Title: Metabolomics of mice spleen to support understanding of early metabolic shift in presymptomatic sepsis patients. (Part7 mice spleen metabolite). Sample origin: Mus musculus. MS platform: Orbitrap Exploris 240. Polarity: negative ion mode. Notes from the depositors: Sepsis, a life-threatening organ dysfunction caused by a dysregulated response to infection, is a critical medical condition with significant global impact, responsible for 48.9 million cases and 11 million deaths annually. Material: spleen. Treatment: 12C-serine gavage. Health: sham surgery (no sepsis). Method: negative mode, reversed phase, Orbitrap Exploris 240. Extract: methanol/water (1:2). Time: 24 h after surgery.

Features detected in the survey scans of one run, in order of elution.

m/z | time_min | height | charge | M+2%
468.817 | 12.78 | 4.0e4 | - | -
219.951 | 12.79 | 1.2e5 | - | -
619.767 | 12.79 | 5.2e4 | - | -
480.811 | 12.79 | 4.6e4 | - | -
754.740 | 12.79 | 4.5e4 | - | -
278.890 | 12.79 | 4.3e4 | - | -
778.711 | 12.79 | 3.7e4 | - | -
223.901 | 12.81 | 1.2e5 | - | -
176.949 | 12.81 | 3.9e4 | - | -
102.934 | 12.82 | 8.8e4 | - | -
669.750 | 12.82 | 4.1e4 | - | -
160.893 | 12.82 | 4.1e4 | - | -
557.871 | 12.82 | 4.0e4 | - | -
624.754 | 12.82 | 4.0e4 | - | -
451.808 | 12.83 | 3.8e4 | - | -
342.854 | 12.85 | 4.0e4 | - | -
330.899 | 12.86 | 3.7e4 | - | -
141.936 | 12.87 | 3.6e4 | - | -
488.778 | 12.88 | 4.5e4 | - | -
257.920 | 12.88 | 4.3e4 | - | -
342.825 | 12.89 | 4.4e4 | - | -
157.863 | 12.89 | 4.2e4 | - | -
162.934 | 12.90 | 4.5e4 | - | -
228.897 | 12.91 | 4.0e4 | - | -
455.787 | 12.91 | 3.9e4 | - | -
327.831 | 12.93 | 4.6e4 | - | -
297.925 | 12.93 | 4.1e4 | - | -
165.895 | 12.93 | 4.0e4 | - | -
306.908 | 12.93 | 3.9e4 | - | -
350.858 | 12.93 | 3.8e4 | - | -
86.947 | 12.94 | 3.8e4 | - | -
244.884 | 12.94 | 3.6e4 | - | -
219.951 | 12.95 | 1.1e5 | - | -
199.851 | 12.95 | 4.1e4 | - | -
417.849 | 12.95 | 3.9e4 | - | -
522.777 | 12.95 | 3.9e4 | - | -
369.878 | 12.95 | 3.7e4 | - | -
541.824 | 12.96 | 3.9e4 | - | -
305.860 | 12.97 | 4.2e4 | - | -
191.946 | 12.97 | 3.7e4 | - | -
466.796 | 12.97 | 3.6e4 | - | -
212.921 | 12.98 | 6.0e4 | - | -
223.902 | 12.99 | 1.3e5 | - | -
316.801 | 12.99 | 5.4e4 | - | -
385.164 | 12.99 | 3.8e4 | - | -
536.166 | 13.00 | 7.7e4 | - | -
672.780 | 13.00 | 4.2e4 | - | -
766.054 | 13.01 | 9.6e4 | 1 | 33
487.170 | 13.01 | 7.6e4 | - | -
429.267 | 13.01 | 6.0e4 | - | -
756.024 | 13.01 | 4.2e4 | - | -
517.241 | 13.01 | 4.1e4 | - | -
210.867 | 13.01 | 4.0e4 | - | -
474.193 | 13.02 | 1.6e5 | - | -
477.141 | 13.02 | 1.1e5 | 1 | 42
526.137 | 13.02 | 6.4e4 | - | -
308.864 | 13.02 | 4.3e4 | - | -
546.195 | 13.02 | 4.1e4 | - | -
620.123 | 13.02 | 3.9e4 | - | -
532.151 | 13.02 | 3.8e4 | - | -
266.896 | 13.02 | 3.8e4 | - | -
490.112 | 13.04 | 4.1e4 | - | -
598.854 | 13.06 | 4.1e4 | - | -
148.939 | 13.07 | 3.8e4 | - | -
350.858 | 13.07 | 3.7e4 | - | -
191.932 | 13.09 | 5.5e4 | - | -
199.851 | 13.10 | 5.9e4 | - | -
284.878 | 13.10 | 5.1e4 | - | -
235.827 | 13.10 | 4.5e4 | - | -
597.790 | 13.10 | 3.8e4 | - | -
200.859 | 13.11 | 1.5e5 | - | -
136.892 | 13.11 | 4.6e4 | - | -
397.139 | 13.11 | 4.3e4 | - | -
162.934 | 13.11 | 4.1e4 | - | -
418.846 | 13.11 | 4.1e4 | - | -
246.908 | 13.12 | 3.8e4 | - | -
463.890 | 13.12 | 3.7e4 | - | -
462.877 | 13.13 | 5.8e4 | - | -
274.960 | 13.13 | 3.7e4 | - | -
278.890 | 13.15 | 4.1e4 | - | -
604.792 | 13.16 | 4.9e4 | - | -
212.921 | 13.16 | 4.8e4 | - | -
678.796 | 13.16 | 4.3e4 | - | -
619.767 | 13.16 | 3.7e4 | - | -
398.887 | 13.16 | 3.6e4 | - | -
175.962 | 13.17 | 7.3e4 | - | -
561.866 | 13.19 | 4.2e4 | - | -
417.849 | 13.19 | 3.6e4 | - | -
123.902 | 13.20 | 2.7e5 | - | -
223.901 | 13.20 | 1.2e5 | - | -
262.858 | 13.20 | 3.9e4 | - | -
146.884 | 13.20 | 3.9e4 | - | -
302.874 | 13.21 | 3.8e4 | - | -
166.994 | 13.23 | 3.8e4 | - | -
324.908 | 13.23 | 3.7e4 | - | -
202.929 | 13.24 | 4.7e4 | - | -
598.854 | 13.25 | 5.2e4 | - | -
619.768 | 13.25 | 4.4e4 | - | -
181.907 | 13.25 | 3.7e4 | - | -
312.836 | 13.27 | 7.6e4 | - | -
199.851 | 13.27 | 4.6e4 | - | -
235.827 | 13.28 | 4.8e4 | - | -
114.949 | 13.28 | 4.7e4 | - | -
86.947 | 13.28 | 4.4e4 | - | -
327.831 | 13.28 | 3.6e4 | - | -
654.806 | 13.30 | 5.5e4 | - | -
147.939 | 13.30 | 3.9e4 | - | -
468.816 | 13.30 | 3.6e4 | - | -
306.860 | 13.31 | 3.7e4 | - | -
206.855 | 13.32 | 3.8e4 | - | -
518.832 | 13.33 | 4.1e4 | - | -
365.884 | 13.34 | 4.5e4 | - | -
452.923 | 13.35 | 4.2e4 | - | -
261.881 | 13.35 | 4.2e4 | - | -
193.839 | 13.35 | 3.7e4 | - | -
304.915 | 13.37 | 5.0e4 | - | -
524.776 | 13.38 | 5.5e4 | - | -
260.902 | 13.38 | 4.3e4 | - | -
251.938 | 13.39 | 4.4e4 | - | -
290.890 | 13.39 | 4.0e4 | - | -
233.890 | 13.39 | 3.8e4 | - | -
231.871 | 13.39 | 3.8e4 | - | -
349.903 | 13.40 | 4.3e4 | - | -
557.871 | 13.40 | 3.9e4 | - | -
597.790 | 13.41 | 3.9e4 | - | -
223.902 | 13.42 | 1.4e5 | - | -
142.929 | 13.44 | 5.0e4 | - | -
235.827 | 13.44 | 4.2e4 | - | -
418.846 | 13.44 | 4.1e4 | - | -
660.709 | 13.44 | 4.0e4 | - | -
561.865 | 13.44 | 3.8e4 | - | -
219.951 | 13.45 | 1.3e5 | - | -
102.934 | 13.45 | 9.4e4 | - | -
149.004 | 13.45 | 4.5e4 | - | -
657.717 | 13.45 | 4.1e4 | - | -
204.018 | 13.48 | 4.3e4 | - | -
478.777 | 13.48 | 4.1e4 | - | -
128.871 | 13.48 | 3.6e4 | - | -
104.929 | 13.50 | 4.8e4 | - | -
624.754 | 13.50 | 4.5e4 | - | -
292.883 | 13.50 | 4.3e4 | - | -
372.901 | 13.50 | 4.2e4 | - | -
212.921 | 13.51 | 5.7e4 | - | -
333.864 | 13.51 | 3.7e4 | - | -
619.767 | 13.53 | 4.0e4 | - | -
218.952 | 13.55 | 4.5e4 | - | -
309.857 | 13.55 | 4.3e4 | - | -
274.960 | 13.55 | 4.0e4 | - | -
223.901 | 13.56 | 1.3e5 | - | -
190.934 | 13.56 | 8.5e4 | - | -
204.974 | 13.56 | 3.8e4 | - | -
304.915 | 13.57 | 5.2e4 | - | -
414.851 | 13.57 | 3.6e4 | - | -
188.888 | 13.60 | 4.4e4 | - | -
147.935 | 13.60 | 3.8e4 | - | -
474.781 | 13.62 | 4.2e4 | - | -
178.904 | 13.62 | 3.8e4 | - | -
223.901 | 13.63 | 1.3e5 | - | -
349.903 | 13.63 | 3.8e4 | - | -
251.915 | 13.66 | 3.9e4 | - | -
289.895 | 13.66 | 3.9e4 | - | -
256.868 | 13.67 | 5.2e4 | - | -
302.874 | 13.67 | 4.8e4 | - | -
89.941 | 13.67 | 4.2e4 | - | -
426.829 | 13.68 | 4.5e4 | - | -
365.884 | 13.68 | 4.3e4 | - | -
102.934 | 13.69 | 1.0e5 | - | -
285.853 | 13.70 | 4.5e4 | - | -
597.790 | 13.70 | 3.9e4 | - | -
186.934 | 13.70 | 3.8e4 | - | -
184.890 | 13.72 | 3.8e4 | - | -
319.890 | 13.73 | 4.3e4 | - | -
305.870 | 13.73 | 4.3e4 | - | -
230.905 | 13.73 | 4.0e4 | - | -
142.929 | 13.75 | 4.2e4 | - | -
259.872 | 13.76 | 4.3e4 | - | -
199.851 | 13.76 | 4.2e4 | - | -
143.914 | 13.76 | 3.8e4 | - | -
225.799 | 13.76 | 3.7e4 | - | -
222.841 | 13.76 | 3.7e4 | - | -
385.163 | 13.76 | 3.7e4 | - | -
350.858 | 13.76 | 3.6e4 | - | -
210.867 | 13.77 | 4.2e4 | - | -
748.724 | 13.77 | 3.6e4 | - | -
218.868 | 13.78 | 4.0e4 | - | -
342.854 | 13.79 | 4.1e4 | - | -
397.139 | 13.80 | 3.7e4 | - | -
173.876 | 13.81 | 3.8e4 | - | -
278.890 | 13.82 | 3.9e4 | - | -
417.849 | 13.84 | 3.6e4 | - | -
327.831 | 13.85 | 4.6e4 | - | -
793.691 | 13.85 | 4.5e4 | - | -
199.887 | 13.85 | 3.6e4 | - | -
262.858 | 13.86 | 4.4e4 | - | -
507.876 | 13.88 | 4.1e4 | - | -
522.776 | 13.88 | 3.7e4 | - | -
488.779 | 13.88 | 3.7e4 | - | -
182.902 | 13.90 | 4.2e4 | - | -
147.939 | 13.90 | 3.8e4 | - | -
320.834 | 13.90 | 3.8e4 | - | -
